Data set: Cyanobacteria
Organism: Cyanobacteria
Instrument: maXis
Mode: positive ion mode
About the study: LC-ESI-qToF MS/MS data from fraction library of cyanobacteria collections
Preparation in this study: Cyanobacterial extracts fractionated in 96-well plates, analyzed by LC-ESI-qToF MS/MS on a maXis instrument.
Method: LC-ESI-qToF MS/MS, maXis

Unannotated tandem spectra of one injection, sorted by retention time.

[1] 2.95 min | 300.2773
# m/z;I(rel) %
300.2784;100
291.7635;3
281.1310;3
279.0680;3
276.2617;3
264.1670;3
264.1308;3
263.7301;4
258.0724;3
257.0439;5
247.0686;3
243.0369;3
240.0088;3
239.1216;3
235.1833;3
233.0330;4
229.0277;4
224.1657;3
223.9417;7
222.0090;3
221.1216;4
221.0679;4
209.1761;3
208.1785;3
199.0539;3
195.1226;3
171.1189;3
147.0758;3
140.9615;4
140.1416;8
139.0422;3
134.0675;3
124.0061;3
107.0880;3
107.0489;3
93.0654;4

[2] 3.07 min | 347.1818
# m/z;I(rel) %
347.1822;100
345.1656;5
328.3065;7
320.1535;5
313.1841;4
308.7994;6
300.2762;4
295.3029;4
284.1106;4
283.0782;5
251.1932;5
249.0348;5
245.1046;4
242.1688;5
239.1868;4
233.1149;5
232.1435;4
230.2551;5
217.1377;4
205.0087;4
199.0566;4
198.0246;4
195.1113;4
191.0762;4
190.1008;4
185.0931;4
184.1250;4
170.1076;4
161.0574;4
157.1023;4
155.1143;4
154.9780;4
137.0567;4
121.1043;4
117.0732;4
109.0723;4

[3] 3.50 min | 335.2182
# m/z;I(rel) %
335.2203;100
333.1978;14
331.1877;9
319.2193;4
318.2044;4
317.2106;11
315.7175;4
314.3116;4
307.1312;4
292.1945;4
287.1987;4
280.1676;4
279.1407;4
269.0938;4
263.1199;4
262.1562;4
258.1587;4
257.9761;12
226.1362;4
203.1439;4
195.1003;3
192.2170;3
185.1447;3
183.1164;3
175.1151;4
171.1203;7
167.1046;4
165.1194;4
165.0950;4
164.1079;4
163.0732;3
159.0833;6
125.0611;4
121.1043;4
112.0861;4
105.0750;5

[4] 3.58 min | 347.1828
# m/z;I(rel) %
347.1845;100
345.1723;1
331.1867;1
315.1887;1
314.1868;1
303.7904;1
303.1579;2
301.1411;2
294.2196;1
291.1474;1
289.1705;1
289.1391;1
287.1681;1
263.1266;1
262.1540;1
259.1297;1
251.1143;1
247.2092;1
247.1286;1
237.1587;1
235.1275;1
223.0968;1
221.1223;1
208.0405;1
207.1016;3
195.0962;2
187.0744;1
179.1252;1
179.0746;1
174.0997;1
166.0935;1
163.1137;1
155.1069;1
151.0805;1
149.1297;1
129.0709;1

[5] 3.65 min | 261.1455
# m/z;I(rel) %
261.1471;100
259.1795;3
259.1302;6
259.0360;3
258.2703;3
258.1967;3
241.1877;3
241.0424;3
237.0544;5
227.0647;3
223.1696;3
215.0660;4
214.1039;4
212.0701;4
211.0655;3
202.9759;2
197.0453;2
194.1143;2
193.1229;3
190.9825;3
189.1222;3
188.9908;2
179.0452;3
162.9750;2
162.0920;3
153.0635;4
150.1668;2
147.1142;3
140.9306;3
134.9441;3
133.0759;3
132.0035;3
119.0844;3
109.0992;3
101.9202;3
100.0740;3

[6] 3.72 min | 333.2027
# m/z;I(rel) %
333.2036;100
331.1868;19
330.1740;2
329.1712;4
319.2242;2
317.2152;5
315.1904;4
313.0279;2
311.0309;2
305.2245;2
301.1400;3
292.0895;2
289.1883;2
283.1984;2
267.1412;2
261.0540;2
257.1359;2
253.1556;2
249.1969;2
229.0754;2
215.1418;2
213.1293;2
207.1255;2
187.0721;2
176.0721;2
175.1174;2
145.0981;2
145.0550;2
137.0985;2
133.0988;2
131.0903;2
131.0425;2
130.0714;2
129.0678;2
119.0518;2
111.1208;2

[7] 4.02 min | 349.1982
# m/z;I(rel) %
349.1983;100
347.1847;44
332.1967;19
331.1901;19
320.8804;11
304.1606;28
303.1566;51
301.1404;22
297.1905;9
292.9409;12
276.1614;11
275.1642;19
273.1772;15
262.1489;9
255.1454;9
246.1558;10
242.1626;10
235.0975;10
233.1509;19
233.1180;11
229.1270;10
222.1255;9
205.9416;9
204.1575;9
204.1117;11
187.0736;24
175.1519;9
165.0883;14
161.0576;68
160.0839;9
159.0782;9
151.0316;9
142.9939;9
131.0860;9
105.0688;9
53.9274;9

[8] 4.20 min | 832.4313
# m/z;I(rel) %
776.8693;10
767.0593;9
747.8765;9
744.4296;8
723.6907;8
722.7165;10
705.8915;7
696.7571;7
681.3709;8
653.1979;8
475.0976;8
460.8166;8
439.2008;8
438.1958;26
437.1926;100
437.1427;9
328.1693;8
305.1378;9

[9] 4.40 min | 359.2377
# m/z;I(rel) %
359.2372;100
357.2042;17
343.2294;9
341.2081;8
341.1625;8
328.2634;10
321.0944;8
319.2034;8
318.0984;11
317.1407;11
315.0636;8
310.1861;8
300.1969;10
300.1280;9
299.2003;9
288.9282;9
282.1648;8
281.1750;5
253.0579;11
249.1251;12
243.1343;5
219.0778;8
212.2356;9
181.1046;8
143.0867;8
134.9562;8
133.0990;10
121.0649;10

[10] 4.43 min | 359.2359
# m/z;I(rel) %
357.2788;78
357.1990;45
342.9269;55
342.2181;68
339.1815;59
329.1801;49
328.2595;54
325.0221;44
322.8763;48
304.2172;47
286.0494;60
285.2085;58
277.1985;44
275.1709;46
267.0146;51
265.8937;42
262.2197;42
261.1025;51
259.1252;47
207.1028;45
197.1348;46
192.0954;53
185.0064;42
183.1405;59
183.1116;48
181.1045;100
176.1119;60
171.1188;42
165.1420;48
149.0957;42
145.1021;47
135.0555;46
132.0585;49
131.0903;79
116.9741;46
98.9761;48

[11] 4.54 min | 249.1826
# m/z;I(rel) %
249.1837;100
247.2001;11
247.1712;39
247.1314;28
232.1783;19
231.1765;20
229.1575;11
224.0284;11
213.1660;18
207.1387;17
205.1272;11
203.1441;10
198.0809;11
196.1500;11
193.1226;15
189.1664;22
187.1481;16
180.9844;14
175.1100;19
173.0993;11
171.1165;21
167.8440;10
157.1066;17
155.0774;10
149.1319;16
147.1200;34
145.1021;21
143.0988;10
135.1190;22
135.0530;26
133.0601;13
111.0813;11
106.9975;10
105.0722;23
95.0883;16
91.0601;18

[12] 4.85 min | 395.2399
# m/z;I(rel) %
395.2381;100
393.2142;17
381.8592;9
379.1842;12
378.2506;6
378.2198;9
377.2261;7
375.2104;10
354.3095;10
351.1503;6
347.1864;8
339.1942;17
334.9394;8
333.1751;9
330.2172;8
329.1694;7
328.2248;16
321.0053;8
315.9475;8
314.1670;8
305.9453;12
299.0635;11
295.0603;7
289.1754;8
281.8908;10
279.0875;9
230.9776;8
229.0849;9
218.8923;9
211.0976;12
207.1392;8
206.1246;8
194.1313;9
193.0859;8
167.1020;8
133.0623;10

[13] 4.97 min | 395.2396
# m/z;I(rel) %
395.2398;100
393.2610;10
391.2585;8
377.2356;12
365.1281;6
364.9722;7
351.2479;8
347.1864;7
339.1891;6
327.1898;6
327.1573;6
317.2094;19
315.1932;7
313.0074;10
311.2387;7
309.1669;4
301.0771;6
291.1623;4
259.1543;6
257.0662;6
255.2251;8
223.1353;6
219.1515;7
212.0936;11
211.0949;22
205.0801;7
113.0723;7

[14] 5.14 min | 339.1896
# m/z;I(rel) %
339.1909;100
337.2288;7
337.0800;5
336.9416;5
336.2186;6
331.1288;6
325.1439;6
324.1971;7
323.7529;6
319.2314;6
303.2355;5
292.9439;6
292.1984;6
275.1985;6
261.1088;6
255.1769;5
253.1367;6
251.1709;6
247.2121;6
244.0336;6
224.9343;6
204.1516;7
197.1347;5
195.1473;8
181.1553;5
180.9839;5
174.1311;7
153.1226;6

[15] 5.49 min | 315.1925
# m/z;I(rel) %
315.1947;100
313.2895;7
313.1841;8
310.1479;12
302.1592;7
299.2018;5
297.0890;6
295.1529;7
276.1397;11
273.2138;10
271.1189;7
230.0773;9
229.0898;10
211.0661;8
183.1112;9
160.9516;9
145.0986;7
117.0734;9
109.0995;9

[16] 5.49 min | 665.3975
# m/z;I(rel) %
467.2401;5
363.1269;5
358.1922;5
357.1915;5
356.1902;29
355.1858;100
355.1383;7
353.1760;5
349.1848;5
339.1601;5
337.1696;13
310.1444;5
297.1365;8
289.1452;6
285.1481;9
279.1543;5
279.1310;5
277.2289;5
268.1396;16
267.1277;5
261.0773;5
255.1363;5
231.1007;9
229.0797;6
229.0369;6
228.1124;18
227.1005;23
213.0921;5
209.7640;5
207.1032;6
202.0947;5
201.0133;6
189.0816;6
187.0727;11
159.0405;10
116.9959;6

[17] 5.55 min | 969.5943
# m/z;I(rel) %
665.3995;22
663.3639;10
659.3866;20
642.3770;10
641.3753;13
571.3311;8
553.3303;10
543.2933;10
515.2812;12
434.2286;8
367.1756;31
355.1880;22
350.1728;31
349.1685;100
349.1297;10
347.1486;11
337.1736;13
335.1518;10
333.1724;9
332.1615;15
331.1573;80
309.1397;29
307.1284;9
297.1396;12
295.1310;10
291.1286;25
287.1166;12
280.1286;9
269.1070;18
261.1160;11
252.1057;9
251.0951;14
241.0751;14
229.0751;22
223.0631;17
211.0628;12

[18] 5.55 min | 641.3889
# m/z;I(rel) %
349.1717;2
337.1834;1
335.2073;3
334.2069;12
333.2050;100
331.1867;2
316.1978;4
315.1942;11
304.1620;1
288.1624;2
287.1624;10
286.1564;1
247.1617;1
247.1281;1
246.1582;8
235.1311;2
223.1285;1
208.1047;2
207.0995;14
206.1281;6
205.1211;1
195.0996;2
133.0610;1

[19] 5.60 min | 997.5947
# m/z;I(rel) %
995.5138;6
689.3850;18
688.3880;46
687.3818;100
685.3299;6
664.3503;7
515.2598;7
379.1853;9
378.1660;5
377.1643;28
372.1647;6
367.1742;7
360.1434;6
356.1942;13
355.1817;24
350.1713;8
338.1771;10
337.1745;42
333.1614;6
331.1593;8
322.1755;5
310.1480;7
309.1421;23
307.1266;6
303.1175;7
291.1275;5
285.1176;8
279.0970;9
275.1542;7
269.1123;7
257.1111;16
245.1124;26
230.0848;7
229.0796;23
217.1111;6
217.0799;11

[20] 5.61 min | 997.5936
# m/z;I(rel) %
689.3906;18
688.3847;32
687.3820;100
685.0797;6
684.3870;8
665.3577;9
641.3275;8
619.2433;6
617.2489;6
545.2256;6
515.2488;7
395.1738;11
379.1789;15
378.1760;10
377.1682;30
373.1605;6
356.1876;8
355.1835;40
351.1600;6
339.1555;6
338.1786;10
337.1765;43
322.2076;6
315.1301;10
309.1479;8
285.1060;9
279.0892;7
275.0749;6
269.1096;8
245.1097;15
229.0820;14
228.1136;18
217.0780;6
216.0624;6
159.0378;6
143.0484;6

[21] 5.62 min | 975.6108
# m/z;I(rel) %
687.3880;4
667.4023;9
666.3977;27
665.3982;56
663.3768;7
647.3838;4
379.1897;4
371.1782;6
357.1843;7
357.1524;5
356.1893;17
355.1863;100
349.1700;5
339.1714;4
338.1761;12
337.1754;38
333.2005;7
331.1559;8
309.1460;5
297.1494;5
291.1241;8
271.1158;4
270.1162;5
269.1147;10
267.1317;4
257.1156;11
251.0951;4
245.1145;4
231.1005;5
230.0779;6
229.1107;4
229.0811;18
228.1082;7
227.1022;7
217.0812;5
207.0252;4

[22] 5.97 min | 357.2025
# m/z;I(rel) %
357.2063;52
355.1849;8
346.6779;6
339.1916;23
339.0566;7
332.0240;7
318.8227;7
295.2902;7
295.2103;10
271.1281;10
270.1687;11
268.8715;6
245.1916;8
242.9994;6
232.1017;6
231.0992;100
219.1005;6
214.1277;6
214.0369;7
213.1249;75
195.0667;6
193.0684;7
192.0670;6
191.0670;50
190.0926;12
189.1255;6
189.0862;8
179.0685;17
176.0828;8
159.1207;9
150.0644;10
143.0937;7
143.0508;6
135.1225;6
121.0278;6
117.0645;7

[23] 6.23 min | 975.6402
# m/z;I(rel) %
669.4413;15
664.4198;17
663.4060;22
646.4060;10
645.3962;26
628.3851;9
545.3104;20
524.2803;11
523.2936;9
516.2721;9
505.2870;19
423.2068;11
395.1668;9
380.1956;11
370.2010;10
369.1938;30
357.2017;25
352.1909;11
351.1850;100
339.1873;15
335.1812;13
334.1744;27
333.1715;98
307.1538;10
287.1177;12
269.1065;22
252.1021;14
251.2338;9
251.0919;18
241.0759;36
229.0767;31
226.0849;12
225.0830;10
223.0679;25
211.0618;23
195.0666;11

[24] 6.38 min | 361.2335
# m/z;I(rel) %
361.2348;100
359.2216;12
359.1864;3
359.1094;3
343.1776;4
342.2168;3
341.2073;4
324.9790;2
318.2118;2
301.1768;3
293.1042;3
291.2127;3
286.3237;2
283.1953;2
280.1655;3
272.1375;3
271.1321;13
255.1739;2
249.1500;2
234.1187;2
233.1057;3
230.1299;4
227.0948;2
197.1041;2
189.1305;2
189.0859;4
177.0270;3
175.0695;3
158.9902;2
158.9661;4
153.0710;4
150.0645;2
145.1007;3
135.0416;2
112.0312;3
70.9852;3

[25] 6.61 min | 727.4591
# m/z;I(rel) %
727.4614;100
707.3518;4
700.8137;4
605.0962;5
604.9102;6
494.1387;5
466.1814;5
451.2198;6
447.2502;5
419.1917;5
401.1782;6
388.2483;10
383.2135;5
379.1877;5
361.2417;6
359.0982;4
357.0493;5
349.1990;5
338.2254;5
307.2100;6
297.1492;5
267.0955;4
265.0927;5
245.1481;6

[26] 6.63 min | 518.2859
# m/z;I(rel) %
518.2874;100
516.5216;4
516.2774;5
507.8507;4
501.2839;5
500.2788;5
487.2702;23
486.2613;52
474.1869;4
471.2014;4
458.2313;4
452.1590;3
441.2347;3
427.2444;8
426.2389;14
385.2541;5
384.2289;5
377.0515;4
375.1772;3
346.2078;3
343.1871;9
337.2379;4
335.1519;3
319.2318;3
316.1678;7
301.2176;8
280.1621;6
280.1290;3
251.1617;4
238.1160;3
231.0622;3
212.1109;3
175.9535;3
175.0597;3
162.9548;6
129.0725;3

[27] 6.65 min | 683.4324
# m/z;I(rel) %
683.4333;100
679.4944;2
617.3192;2
598.9581;3
562.0195;2
559.7852;3
553.2728;3
549.1467;3
533.3389;3
509.0537;3
465.2497;2
451.3512;2
374.9328;3
372.9853;3
371.1701;3
368.2265;2
367.2189;2
361.2401;2
361.1115;3
358.1712;2
357.1775;4
345.2306;3
344.1187;2
337.1467;2
328.0002;2
325.2090;2
317.2329;3
297.0911;2
273.1805;3
252.0994;3
248.1647;2
235.1799;2
227.1310;2
204.9147;2
158.9678;2
107.9631;2

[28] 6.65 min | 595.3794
# m/z;I(rel) %
595.3802;100
577.2486;6
551.2475;5
512.8644;6
510.2673;4
509.2655;4
465.2926;7
463.1656;6
462.2922;6
413.3364;6
379.0334;6
375.3607;5
369.1169;6
337.2272;5
331.1690;5
319.2710;6
311.0736;6
301.1495;7
298.8191;5
280.1891;6
261.1799;7
258.2930;9
251.1270;5
244.1739;6
240.9130;6
229.1059;6
155.0722;6
142.0577;6
111.0413;5

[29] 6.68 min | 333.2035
# m/z;I(rel) %
333.2035;100
331.1599;6
331.1216;7
311.8846;7
275.1617;21
264.1293;9
263.1346;6
249.1468;6
248.1456;6
247.1299;14
241.1692;6
236.1364;10
235.1306;22
234.1613;7
231.2042;6
223.1394;6
218.1233;7
208.1410;7
207.1342;9
207.1028;14
205.1183;16
203.1125;6
193.1238;16
189.0811;6
180.1082;7
176.0405;6
169.1198;8
165.0806;6
162.0616;10
161.0598;6
149.1320;6
149.0647;8
138.0651;6
135.0832;6
123.0393;6
105.0707;6

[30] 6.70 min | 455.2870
# m/z;I(rel) %
455.2881;100
453.2384;7
423.3950;7
414.2589;7
397.1875;9
374.1812;8
371.1667;4
355.1074;7
311.1750;7
295.1008;9
272.1644;14
206.1099;7

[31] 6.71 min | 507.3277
# m/z;I(rel) %
507.3285;100
453.3316;6
444.1447;7
441.1381;6
421.2191;5
392.1915;7
371.1737;6
370.8775;6
355.6627;7
355.1862;7
297.2176;6
259.0993;6
245.1012;6
243.1234;6
229.0634;7
175.9586;6
171.0560;6
165.0524;6
155.0638;10
127.0385;6

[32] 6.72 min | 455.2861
# m/z;I(rel) %
455.2872;100
453.2960;4
439.3757;4
435.2801;5
432.2085;4
407.2321;6
404.3093;4
399.7480;5
377.1921;3
375.1943;4
374.1541;4
370.8046;4
367.6914;5
361.2433;4
360.2264;4
359.2394;4
357.1718;4
345.2451;4
339.1518;4
332.1762;5
320.2314;5
314.0676;4
313.1195;4
288.1164;4
272.1620;9
270.1031;5
265.0827;5
251.0983;4
228.8466;6
211.0626;4
189.1276;4
181.0535;4
175.9903;4
155.0078;4

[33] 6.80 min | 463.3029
# m/z;I(rel) %
463.3046;100
461.7957;5
429.8083;6
420.1050;5
405.2107;5
400.2818;6
399.2881;5
385.2249;5
384.2195;8
383.2198;10
378.1854;4
377.1904;6
338.1559;5
337.1506;6
333.0731;6
323.1996;16
315.2365;5
314.1314;6
280.1623;5
262.0392;5
255.2121;6
242.9764;4
235.1248;5
219.0924;5
205.1226;5
200.0969;5
199.0975;6
187.0968;5
172.0232;8
171.0655;4
127.0364;6

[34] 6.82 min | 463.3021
# m/z;I(rel) %
463.3022;100
447.5184;6
441.8524;5
424.1768;5
417.3059;5
402.2662;6
398.9450;5
391.2177;5
385.1826;5
377.1779;5
368.3016;5
343.2357;5
338.1586;4
337.1602;7
324.2180;5
323.1960;9
288.1700;4
273.8380;5
247.0802;4
246.0520;5
234.9655;6
225.1044;4
215.1123;5
203.0521;6
181.0023;5
179.0049;5
169.1065;5
160.9988;5
127.0361;4

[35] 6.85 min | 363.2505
# m/z;I(rel) %
363.2511;100
361.2362;14
360.2523;4
354.1734;4
345.2987;8
340.2114;4
315.1860;4
314.2011;4
310.9286;5
304.2600;6
303.2347;4
295.1620;9
292.1672;4
287.2888;5
279.1630;4
275.1554;9
274.1943;16
269.1092;5
251.2082;4
250.1494;4
240.1927;4
235.1520;4
235.1300;6
233.1537;5
233.1142;4
230.0814;4
209.1322;4
207.1824;4
193.0864;27
183.1050;5
161.1277;4
158.9680;4
152.1082;4
149.1414;5
149.1011;4
138.0601;4

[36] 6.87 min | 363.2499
# m/z;I(rel) %
363.2516;100
361.2298;7
345.3039;7
344.2930;6
343.2191;8
321.1688;5
320.9097;5
315.2361;5
315.1929;6
312.2185;5
306.2739;9
287.3331;5
286.3050;8
285.2586;4
285.0435;5
275.1995;5
275.1714;7
272.2630;4
268.2614;5
255.1673;4
241.1196;5
240.1984;8
235.1300;9
234.1536;5
233.1437;5
226.9475;12
213.1699;6
201.1256;5
193.1477;5
193.0818;9
176.0853;5
170.0087;5
152.1083;5
137.0985;5
135.1178;5
133.1033;4

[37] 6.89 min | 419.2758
# m/z;I(rel) %
419.2780;100
417.2699;9
417.2130;7
404.1611;7
400.2812;8
400.1777;8
385.8905;7
385.1988;7
381.2363;9
370.8769;7
357.0564;11
350.9040;9
346.7296;7
344.1992;9
342.2450;8
341.2148;7
339.1920;9
331.1394;7
326.9046;7
319.7862;8
319.2206;7
305.2661;7
301.2214;7
285.2720;7
283.8853;8
277.1750;10
271.2131;9
263.0252;6
261.1118;9
249.1371;11
230.0853;9
226.0818;9
211.1579;9
190.0593;9
190.0072;8
162.9774;8

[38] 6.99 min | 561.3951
# m/z;I(rel) %
561.3973;100
559.2867;8
541.4392;7
484.0009;7
476.8378;8
465.2740;7
443.1337;8
442.2124;8
441.2879;10
424.8896;7
400.1733;8
386.8643;7
371.1530;5
367.1644;9
294.1745;7
289.1338;7
288.9225;9
260.0802;9
249.1526;10
247.1085;8
243.0920;9
240.9123;7
209.1611;8

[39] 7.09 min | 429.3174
# m/z;I(rel) %
429.3203;100
427.2289;6
426.7477;7
409.3356;6
403.8615;7
397.8603;7
387.7581;7
387.0647;6
376.0085;6
371.2188;7
368.2261;6
367.2376;7
365.9115;7
353.0252;6
350.1442;12
348.8605;6
340.1497;6
328.9233;9
319.2351;7
308.2329;6
303.1766;7
302.1862;6
252.0170;6
247.0182;7
238.0361;7
227.9503;7
226.9545;17
225.1105;8
213.1694;7
165.0883;7
158.9676;14
141.1599;7
135.1156;7
135.0532;6

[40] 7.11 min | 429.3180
# m/z;I(rel) %
429.3188;100
427.2427;4
398.9415;7
390.0824;8
387.1358;6
382.1745;6
372.2248;6
371.2180;6
369.2548;6
368.2282;5
367.2271;16
363.2519;7
363.1418;6
359.2213;7
357.0273;8
340.1540;6
311.3020;6
311.2423;7
285.1753;7
263.0942;7
248.8746;5
237.1069;8
226.9502;24
201.1600;6
196.9898;8
184.1414;6
158.9653;13
111.0707;8
